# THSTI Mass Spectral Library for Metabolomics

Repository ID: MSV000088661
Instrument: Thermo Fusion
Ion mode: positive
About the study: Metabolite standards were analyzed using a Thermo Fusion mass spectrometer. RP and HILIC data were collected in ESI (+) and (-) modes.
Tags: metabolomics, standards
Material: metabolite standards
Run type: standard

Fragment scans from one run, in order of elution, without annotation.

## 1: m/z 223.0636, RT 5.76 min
173.519 , 26 / 157.926 , 7 / 109.644 , 5 / 92.390 , 6 / 89.785 , 5 / 88.582 , 5
84.960 , 100 / 84.051 , 7 / 59.857 , 5 / 57.268 , 6 / 55.111 , 6

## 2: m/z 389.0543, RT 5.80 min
385.361 , 4 / 315.057 , 14 / 299.061 , 14 / 297.046 , 3 / 281.051 , 3 / 255.019 , 4
253.055 , 5 / 238.932 , 3 / 237.007 , 24 / 228.028 , 3 / 227.023 , 37 / 223.030 , 4
218.998 , 3 / 213.994 , 13 / 210.017 , 4 / 209.012 , 100 / 199.029 , 5 / 195.983 , 10
191.003 , 9 / 181.017 , 30 / 177.972 , 3 / 120.982 , 14 / 102.971 , 20 / 102.085 , 2
84.960 , 47 / 64.957 , 2

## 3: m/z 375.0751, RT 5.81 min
357.812 , 3 / 315.055 , 4 / 299.060 , 10 / 297.045 , 4 / 285.133 , 3 / 281.050 , 6
265.800 , 3 / 253.056 , 12 / 227.023 , 26 / 223.030 , 3 / 209.912 , 3 / 209.012 , 100
199.029 , 6 / 191.002 , 44 / 181.017 , 35 / 180.940 , 3 / 165.024 , 3 / 163.007 , 23
139.956 , 3 / 106.986 , 2 / 74.933 , 3 / 65.050 , 3

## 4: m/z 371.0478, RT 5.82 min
329.969 , 5 / 285.011 , 33 / 198.023 , 5 / 197.019 , 100 / 185.903 , 4 / 164.915 , 5
154.168 , 5 / 138.835 , 4 / 133.015 , 5 / 91.058 , 9 / 72.055 , 4 / 69.047 , 7
51.078 , 5

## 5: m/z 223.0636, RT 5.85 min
176.891 , 5 / 173.520 , 34 / 142.175 , 5 / 108.168 , 5 / 99.540 , 6 / 84.960 , 100
73.253 , 5 / 65.456 , 5 / 63.392 , 5 / 63.238 , 6

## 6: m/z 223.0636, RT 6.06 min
209.013 , 100 / 201.783 , 82 / 96.098 , 81 / 57.984 , 92

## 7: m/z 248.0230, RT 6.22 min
226.041 , 24 / 220.030 , 9 / 208.028 , 100 / 190.018 , 45 / 169.885 , 5 / 140.964 , 4
112.047 , 4 / 84.960 , 33 / 83.117 , 3 / 82.071 , 4 / 78.871 , 5

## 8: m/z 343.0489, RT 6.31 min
323.933 , 7 / 323.687 , 5 / 306.088 , 6 / 267.031 , 6 / 262.866 , 6 / 246.053 , 6
245.035 , 33 / 227.023 , 84 / 209.013 , 11 / 201.044 , 54 / 183.033 , 100 / 165.022 , 68
147.076 , 6 / 147.013 , 7 / 58.908 , 5

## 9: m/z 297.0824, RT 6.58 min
283.033 , 100 / 138.974 , 25 / 107.932 , 22 / 77.980 , 26 / 61.025 , 23

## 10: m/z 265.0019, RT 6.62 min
255.020 , 100 / 238.989 , 20 / 237.009 , 34 / 211.029 , 36 / 193.018 , 36 / 175.008 , 25
152.108 , 19 / 56.918 , 17

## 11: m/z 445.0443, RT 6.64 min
394.988 , 8 / 386.422 , 2 / 386.391 , 2 / 377.982 , 12 / 366.991 , 3 / 349.987 , 17
345.126 , 1 / 322.232 , 1 / 321.994 , 3 / 273.028 , 19 / 268.976 , 3 / 256.023 , 3
255.018 , 55 / 252.980 , 13 / 251.973 , 6 / 250.966 , 6 / 237.007 , 22 / 234.969 , 21
218.998 , 3 / 211.029 , 2 / 206.975 , 2 / 205.967 , 3 / 193.019 , 2 / 164.044 , 2
163.039 , 100 / 145.030 , 7 / 135.045 , 2 / 134.037 , 2

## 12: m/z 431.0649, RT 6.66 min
353.415 , 2 / 298.973 , 2 / 273.028 , 35 / 269.034 , 2 / 256.022 , 3 / 255.018 , 100
237.007 , 27 / 218.998 , 10 / 211.029 , 4 / 165.215 , 2 / 163.040 , 8 / 100.968 , 2
51.994 , 2

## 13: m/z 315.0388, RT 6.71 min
273.030 , 27 / 255.018 , 100 / 237.009 , 29 / 211.029 , 9 / 172.103 , 6 / 163.040 , 29

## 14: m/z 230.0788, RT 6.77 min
223.777 , 3 / 217.038 , 60 / 199.028 , 100 / 181.017 , 23 / 180.864 , 3 / 177.124 , 3
173.050 , 12 / 171.035 , 3 / 163.008 , 3 / 162.914 , 3 / 161.013 , 3 / 155.039 , 5
153.023 , 3 / 122.108 , 3 / 84.960 , 11

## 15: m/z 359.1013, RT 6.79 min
235.049 , 21 / 231.054 , 3 / 218.042 , 3 / 217.039 , 100 / 213.044 , 1 / 200.032 , 2
199.028 , 55 / 181.017 , 6

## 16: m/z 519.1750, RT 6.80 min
360.105 , 4 / 359.102 , 61 / 341.091 , 3 / 249.065 , 3 / 240.054 , 2 / 235.049 , 33
231.054 , 9 / 218.042 , 3 / 217.039 , 100 / 199.028 , 9

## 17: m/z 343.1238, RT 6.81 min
343.123 , 3 / 325.113 , 3 / 307.103 , 4 / 299.134 , 1 / 297.118 , 2 / 282.126 , 3
281.124 , 28 / 279.108 , 2 / 264.114 , 2 / 263.113 , 21 / 255.144 , 4 / 237.134 , 2
220.073 , 4 / 219.072 , 63 / 215.076 , 3 / 202.063 , 6 / 201.061 , 100 / 185.066 , 2
183.050 , 11

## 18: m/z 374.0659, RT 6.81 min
287.021 , 8 / 269.084 , 5 / 268.076 , 6 / 266.060 , 26 / 256.040 , 5 / 250.014 , 4
248.049 , 18 / 243.031 , 13 / 241.016 , 8 / 238.029 , 4 / 233.011 , 100 / 232.014 , 16
232.003 , 7 / 231.015 , 5 / 225.021 , 13 / 223.005 , 9 / 216.008 , 9 / 215.001 , 6
213.992 , 4 / 210.034 , 10 / 188.013 , 88 / 185.998 , 8 / 171.010 , 5 / 170.003 , 45
142.008 , 7 / 131.987 , 5 / 127.992 , 7 / 113.976 , 6

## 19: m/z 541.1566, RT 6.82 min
400.086 , 2 / 399.082 , 25 / 386.401 , 1 / 382.090 , 7 / 381.085 , 100 / 363.075 , 2
257.031 , 5 / 253.037 , 4 / 240.023 , 1 / 239.020 , 99 / 222.013 , 1 / 221.010 , 59
183.063 , 11

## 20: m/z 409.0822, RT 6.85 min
271.945 , 9 / 227.027 , 59 / 205.045 , 100 / 161.001 , 8 / 118.899 , 8 / 72.910 , 7

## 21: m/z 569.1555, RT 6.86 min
482.032 , 5 / 409.077 , 20 / 385.201 , 5 / 307.336 , 5 / 227.027 , 38 / 215.012 , 4
205.045 , 100 / 175.903 , 4 / 112.929 , 4

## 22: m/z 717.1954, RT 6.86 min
710.810 , 4 / 415.059 , 62 / 398.056 , 4 / 397.049 , 100 / 360.841 , 3 / 291.832 , 3
210.895 , 4 / 158.994 , 3 / 139.834 , 3 / 73.016 , 3

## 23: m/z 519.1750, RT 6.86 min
360.105 , 4 / 359.102 , 62 / 341.091 , 3 / 249.065 , 3 / 240.054 , 2 / 235.049 , 33
231.054 , 11 / 218.042 , 3 / 217.039 , 100 / 199.028 , 9

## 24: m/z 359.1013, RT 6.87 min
235.049 , 22 / 231.054 , 3 / 218.042 , 3 / 217.039 , 100 / 213.044 , 1 / 200.031 , 2
199.028 , 54 / 181.017 , 7

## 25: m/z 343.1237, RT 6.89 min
330.873 , 5 / 313.280 , 5 / 281.124 , 40 / 263.115 , 22 / 248.729 , 7 / 219.071 , 68
201.061 , 100 / 124.898 , 5

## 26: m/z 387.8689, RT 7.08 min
387.869 , 19 / 300.108 , 1 / 261.970 , 4 / 260.965 , 100 / 259.957 , 13 / 243.964 , 1
243.940 , 1 / 233.954 , 24 / 232.947 , 2 / 230.741 , 1 / 134.060 , 25 / 133.052 , 10
117.058 , 2 / 107.049 , 13 / 106.066 , 6

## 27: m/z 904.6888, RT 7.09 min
620.717 , 7 / 507.843 , 100 / 489.834 , 44 / 478.770 , 7 / 471.829 , 8 / 450.824 , 11
447.144 , 7 / 432.811 , 72 / 414.802 , 22 / 335.943 , 29 / 317.932 , 11 / 289.923 , 6
166.868 , 13 / 134.061 , 10 / 121.905 , 7 / 109.122 , 6

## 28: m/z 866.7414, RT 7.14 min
849.069 , 1 / 701.965 , 1 / 693.576 , 1 / 626.340 , 1 / 621.544 , 1 / 454.322 , 1
433.878 , 5 / 416.849 , 10 / 388.875 , 4 / 387.869 , 100 / 385.445 , 1 / 374.838 , 11
370.845 , 2 / 289.943 , 32 / 260.964 , 10 / 109.038 , 1 / 108.932 , 1 / 85.907 , 1
57.946 , 1

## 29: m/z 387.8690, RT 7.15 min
387.871 , 12 / 357.737 , 5 / 357.436 , 5 / 318.960 , 5 / 260.965 , 100 / 259.959 , 20
233.956 , 27 / 194.028 , 5 / 177.041 , 5 / 175.198 , 5 / 134.061 , 19 / 133.053 , 9
128.029 , 5 / 109.124 , 4 / 107.050 , 9

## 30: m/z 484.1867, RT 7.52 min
392.221 , 29 / 386.405 , 26 / 386.358 , 31 / 303.115 , 55 / 247.089 , 31 / 219.093 , 100
128.848 , 27 / 88.070 , 30 / 80.951 , 25

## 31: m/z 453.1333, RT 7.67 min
411.122 , 2 / 365.118 , 3 / 282.065 , 8 / 264.055 , 11 / 246.043 , 2 / 238.075 , 15
234.080 , 2 / 222.044 , 1 / 221.068 , 4 / 220.065 , 100 / 202.054 , 19 / 191.038 , 3
167.038 , 3 / 149.028 , 3 / 128.002 , 1 / 120.081 , 2 / 119.002 , 1 / 116.002 , 2
109.992 , 2 / 100.991 , 7 / 97.992 , 3

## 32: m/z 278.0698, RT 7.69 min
238.077 , 12 / 221.069 , 3 / 220.065 , 100 / 209.050 , 15 / 202.056 , 16 / 202.046 , 3
197.168 , 3 / 193.055 , 9 / 191.038 , 40 / 176.040 , 6 / 167.038 , 27 / 160.029 , 18
149.028 , 30 / 147.021 , 5 / 142.990 , 10 / 142.019 , 16 / 134.013 , 35 / 129.010 , 27
128.003 , 13 / 120.082 , 3 / 119.003 , 15 / 116.002 , 73 / 110.999 , 32 / 109.992 , 25
100.992 , 70 / 97.992 , 90

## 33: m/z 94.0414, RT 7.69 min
94.042 , 33 / 91.087 , 16 / 91.055 , 100 / 86.028 , 19

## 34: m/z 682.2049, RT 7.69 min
624.164 , 3 / 623.155 , 1 / 605.146 , 1 / 511.124 , 2 / 493.113 , 9 / 476.119 , 9
475.156 , 2 / 475.116 , 100 / 457.105 , 23 / 439.095 , 2 / 431.126 , 10 / 417.084 , 3
416.078 , 26 / 340.071 , 13 / 327.064 , 4 / 313.023 , 1 / 287.040 , 4 / 286.036 , 55
268.026 , 1

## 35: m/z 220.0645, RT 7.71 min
220.065 , 100 / 203.145 , 19 / 133.976 , 18 / 132.048 , 15

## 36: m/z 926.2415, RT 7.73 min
857.992 , 12 / 835.605 , 11 / 720.154 , 12 / 698.170 , 100 / 640.139 , 12 / 639.140 , 15
589.283 , 12 / 536.083 , 14 / 531.079 , 37 / 521.417 , 12 / 509.097 , 26 / 414.101 , 12
306.990 , 54 / 252.063 , 22 / 230.263 , 11 / 78.972 , 11

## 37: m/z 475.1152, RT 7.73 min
475.115 , 20 / 470.982 , 3 / 457.109 , 13 / 416.078 , 29 / 398.069 , 4 / 340.071 , 21
327.065 , 11 / 322.062 , 4 / 313.026 , 4 / 287.043 , 3 / 286.036 , 100 / 199.947 , 2
157.206 , 3 / 70.032 , 3

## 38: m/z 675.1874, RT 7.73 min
597.042 , 34 / 516.719 , 32 / 473.937 , 34 / 466.554 , 30 / 462.135 , 28 / 392.916 , 31
310.184 , 29 / 263.026 , 100 / 252.062 , 62 / 235.030 , 40 / 226.115 , 27 / 217.020 , 42

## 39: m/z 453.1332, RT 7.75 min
451.377 , 2 / 418.831 , 2 / 386.739 , 2 / 386.711 , 1 / 365.120 , 2 / 342.717 , 2
283.029 , 2 / 282.067 , 7 / 271.795 , 2 / 264.057 , 8 / 246.045 , 2 / 238.075 , 14
221.069 , 3 / 220.065 , 100 / 202.054 , 16 / 191.039 , 2 / 155.064 , 2 / 104.141 , 2
100.992 , 2 / 81.105 , 2

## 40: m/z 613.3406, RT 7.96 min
613.341 , 59 / 602.895 , 3 / 500.180 , 4 / 417.731 , 3 / 310.962 , 4 / 298.180 , 4
220.035 , 100 / 211.217 , 4 / 180.985 , 3 / 157.106 , 3 / 81.066 , 3 / 61.032 , 3

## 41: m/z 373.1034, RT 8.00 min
347.127 , 17 / 345.110 , 7 / 303.136 , 8 / 265.953 , 5 / 253.993 , 4 / 235.022 , 4
234.063 , 7 / 220.036 , 16 / 208.084 , 22 / 190.071 , 36 / 159.894 , 4 / 145.849 , 4
130.065 , 100 / 59.085 , 4

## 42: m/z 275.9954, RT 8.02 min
265.052 , 13 / 249.885 , 2 / 248.044 , 3 / 247.039 , 16 / 218.068 , 13 / 208.082 , 18
204.012 , 8 / 201.996 , 3 / 190.071 , 21 / 177.897 , 2 / 158.061 , 4 / 132.082 , 8
131.874 , 2 / 130.065 , 100 / 114.869 , 2 / 105.004 , 2 / 84.960 , 3

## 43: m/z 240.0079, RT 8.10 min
197.014 , 14 / 167.987 , 37 / 144.120 , 4 / 105.034 , 100 / 95.050 , 5 / 84.960 , 4

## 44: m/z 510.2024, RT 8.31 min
427.234 , 3 / 378.775 , 3 / 283.942 , 3 / 266.871 , 4 / 248.096 , 3 / 219.093 , 10
189.075 , 4 / 188.071 , 100 / 160.076 , 48 / 142.066 , 4 / 90.051 , 2 / 60.892 , 3

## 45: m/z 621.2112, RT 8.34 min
386.430 , 17 / 171.031 , 100 / 171.023 , 16 / 168.043 , 30 / 139.097 , 21 / 106.958 , 16
50.919 , 19

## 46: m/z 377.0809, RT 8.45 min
347.074 , 7 / 337.088 , 21 / 335.765 , 5 / 320.079 , 6 / 319.076 , 100 / 317.063 , 7
301.067 , 13 / 211.073 , 5 / 147.927 , 6 / 139.137 , 6 / 109.085 , 5 / 88.886 , 5

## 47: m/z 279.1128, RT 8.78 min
232.929 , 5 / 226.895 , 6 / 219.059 , 20 / 209.109 , 9 / 204.934 , 4 / 186.923 , 5
176.940 , 5 / 158.929 , 21 / 149.023 , 100 / 132.045 , 4 / 123.906 , 4 / 94.123 , 5
84.960 , 21 / 80.948 , 9

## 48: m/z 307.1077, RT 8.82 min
285.209 , 6 / 283.025 , 7 / 211.264 , 6 / 176.917 , 6 / 174.055 , 100 / 162.055 , 73
162.048 , 9 / 146.061 , 26 / 134.061 , 45 / 98.113 , 6 / 87.052 , 6

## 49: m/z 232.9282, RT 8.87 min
191.082 , 100 / 173.072 , 2 / 145.077 , 10 / 84.960 , 18

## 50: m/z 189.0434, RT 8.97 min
177.017 , 5 / 173.526 , 50 / 173.517 , 12 / 100.156 , 5 / 99.151 , 5 / 92.950 , 8
84.960 , 100 / 83.264 , 5 / 69.691 , 5 / 65.871 , 5

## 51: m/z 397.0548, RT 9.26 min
386.675 , 62 / 351.050 , 85 / 311.667 , 56 / 267.099 , 100 / 262.978 , 82
